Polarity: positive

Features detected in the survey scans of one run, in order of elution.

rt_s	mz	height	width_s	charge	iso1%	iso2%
306	182.989	1.3e1	4	-	-	-
307	658.178	1.2e1	3	-	-	-
307	358.277	3.4e1	2	-	-	-
307	838.739	1.6e1	4	-	-	-
307	795.117	1.5e1	5	-	-	-
308	130.972	2.8e1	11	-	-	-
308	191.150	2.9e1	3	-	-	-
308	133.106	1.6e1	3	-	-	-
308	793.202	1.2e1	4	-	-	-
309	393.207	4.2e1	5	-	-	-
310	640.205	4.5e1	4	-	-	-
310	656.186	1.7e1	3	-	-	-
310	110.022	1.5e1	10	-	-	-
310	185.987	1.3e1	7	-	-	-
311	588.328	4.3e1	4	-	-	-
311	771.722	1.5e1	4	-	-	-
311	301.172	3.7e1	2	-	-	-
311	619.242	1.6e1	2	-	-	-
312	341.153	2.5e1	2	-	-	-
312	520.199	2.2e1	3	-	-	-
312	612.261	1.1e1	4	-	-	-
313	297.231	4.8e1	4	-	-	-
313	357.142	4.4e1	4	-	-	-
313	550.255	4.3e1	4	-	-	-
313	351.077	5.0e1	4	-	-	-
313	102.096	2.1e1	7	-	-	-
314	743.255	3.3e1	5	-	-	-
314	123.048	2.3e1	4	-	-	-
314	112.020	2.1e1	6	-	-	-
314	401.166	5.7e1	4	-	-	-
314	862.196	5.1e1	4	-	-	-
314	718.266	1.1e1	3	-	-	-
315	383.152	1.7e1	4	-	-	-
315	186.965	1.8e1	10	-	-	-
316	1351.327	4.7e1	3	1	78	-
317	469.057	3.5e1	4	-	-	-
317	741.212	2.7e1	5	-	-	-
317	523.269	1.5e1	5	-	-	-
317	1530.316	4.5e1	3	1	100	-
318	757.213	5.9e1	4	-	-	-
